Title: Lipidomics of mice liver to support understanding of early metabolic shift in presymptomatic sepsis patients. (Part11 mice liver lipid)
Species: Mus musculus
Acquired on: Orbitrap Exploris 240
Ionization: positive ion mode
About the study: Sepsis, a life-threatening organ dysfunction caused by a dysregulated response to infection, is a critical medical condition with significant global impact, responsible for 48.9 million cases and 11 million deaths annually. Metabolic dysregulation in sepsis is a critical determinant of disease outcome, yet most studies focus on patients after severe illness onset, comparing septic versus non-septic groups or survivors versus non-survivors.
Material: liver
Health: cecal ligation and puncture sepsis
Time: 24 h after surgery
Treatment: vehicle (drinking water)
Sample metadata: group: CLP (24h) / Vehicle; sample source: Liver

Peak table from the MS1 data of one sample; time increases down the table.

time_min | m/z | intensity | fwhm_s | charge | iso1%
18.00 | 1263.187 | 5.7e5 | 4 | 1 | 90
18.01 | 1284.116 | 2.7e5 | 4 | 1 | 85
18.22 | 1331.249 | 2.2e5 | 4 | 1 | 110
18.82 | 548.504 | 3.5e5 | 310 | - | -
19.10 | 277.910 | 1.6e5 | 202 | - | -
19.31 | 338.342 | 2.2e5 | 285 | 1 | 33
19.48 | 372.244 | 1.6e5 | 220 | - | -
19.91 | 228.105 | 9.1e5 | 185 | - | -
20.05 | 758.222 | 1.6e5 | 16 | - | -
20.09 | 722.582 | 2.0e5 | 297 | - | -
20.46 | 243.942 | 2.4e5 | 214 | - | -
20.51 | 245.100 | 2.2e5 | 257 | - | -
20.66 | 371.241 | 6.8e5 | 247 | - | -
20.67 | 721.579 | 3.9e5 | 291 | - | -
20.72 | 685.436 | 2.2e5 | 274 | - | -
20.82 | 294.939 | 2.2e5 | 173 | - | -
20.94 | 216.923 | 5.2e5 | 243 | - | -
20.95 | 218.920 | 1.9e5 | 181 | - | -
20.95 | 345.898 | 1.7e5 | 158 | - | -
20.97 | 420.885 | 3.1e5 | 50 | - | -
20.98 | 360.363 | 1.4e6 | 239 | 1 | 26
20.98 | 217.105 | 2.4e5 | 73 | - | -
20.98 | 488.873 | 2.3e5 | 55 | - | -
20.98 | 556.860 | 2.0e5 | 8 | - | -
20.98 | 352.898 | 2.0e5 | 78 | - | -
20.98 | 332.331 | 1.6e5 | 162 | 1 | 24
20.99 | 624.848 | 2.3e5 | 7 | - | -
20.99 | 692.835 | 2.0e5 | 9 | - | -
20.99 | 760.822 | 1.7e5 | 6 | - | -
21.00 | 295.957 | 2.5e5 | 7 | - | -
21.01 | 226.951 | 2.0e6 | 9 | 1 | 4
21.01 | 498.901 | 6.9e5 | 6 | 1 | 8
21.01 | 408.919 | 3.5e5 | 7 | 1 | 20
21.01 | 612.881 | 2.7e5 | 6 | - | -
21.01 | 476.907 | 2.5e5 | 7 | 1 | 20
21.01 | 340.932 | 2.1e5 | 7 | - | -
21.02 | 430.914 | 1.1e6 | 7 | 1 | 8
21.02 | 362.926 | 6.9e5 | 7 | 1 | 7
21.02 | 566.889 | 6.9e5 | 6 | 1 | 11
21.02 | 634.876 | 5.8e5 | 6 | 1 | 11
21.02 | 272.944 | 5.2e5 | 8 | 1 | 17
21.02 | 702.864 | 4.7e5 | 6 | 1 | 12
21.02 | 395.411 | 3.8e5 | 3 | 1 | 21
21.02 | 770.851 | 3.6e5 | 5 | 1 | 15
21.02 | 242.925 | 3.2e5 | 7 | - | -
21.02 | 838.840 | 3.0e5 | 5 | - | -
21.02 | 446.888 | 2.3e5 | 5 | - | -
21.02 | 906.827 | 2.1e5 | 5 | - | -
21.02 | 748.856 | 2.0e5 | 6 | 1 | 32
21.02 | 582.863 | 1.7e5 | 6 | - | -
21.02 | 514.875 | 1.6e5 | 7 | - | -
21.02 | 346.009 | 1.6e5 | 11 | - | -
21.03 | 424.897 | 3.2e5 | 7 | - | -
21.03 | 560.871 | 2.4e5 | 7 | - | -
21.03 | 544.894 | 2.4e5 | 6 | 1 | 24
21.03 | 696.846 | 2.1e5 | 6 | 1 | 22
21.03 | 680.869 | 2.1e5 | 6 | 1 | 32
21.03 | 764.833 | 1.8e5 | 5 | - | -
21.03 | 832.821 | 1.7e5 | 5 | 1 | 30
21.03 | 650.850 | 1.7e5 | 5 | - | -
21.05 | 288.922 | 7.2e5 | 13 | - | -
21.05 | 492.884 | 2.8e5 | 7 | - | -
21.05 | 300.895 | 2.3e5 | 6 | - | -
21.05 | 628.859 | 2.2e5 | 6 | 1 | 17
21.05 | 220.935 | 1.7e5 | 18 | - | -
21.05 | 436.871 | 1.6e5 | 6 | - | -
21.11 | 379.014 | 1.6e5 | 3 | - | -
21.21 | 786.600 | 2.4e5 | 4 | 1 | 60
21.24 | 758.570 | 2.4e5 | 3 | 1 | 48
21.35 | 758.569 | 7.4e5 | 3 | 1 | 46
21.35 | 806.569 | 5.4e5 | 3 | 1 | 41
21.35 | 786.600 | 3.9e5 | 3 | 1 | 20
21.35 | 782.569 | 3.7e5 | 3 | - | -
21.35 | 810.601 | 1.6e5 | 3 | - | -
21.42 | 806.569 | 1.2e6 | 3 | 1 | 52
21.42 | 782.569 | 8.8e5 | 3 | 1 | 50
21.42 | 786.600 | 7.3e5 | 3 | 1 | 49
21.42 | 784.584 | 5.4e5 | 3 | - | -
21.42 | 810.600 | 3.8e5 | 3 | - | -
21.42 | 834.600 | 2.9e5 | 3 | - | -
21.60 | 758.570 | 3.4e5 | 2 | 1 | 44
21.60 | 806.570 | 2.7e5 | 3 | - | -
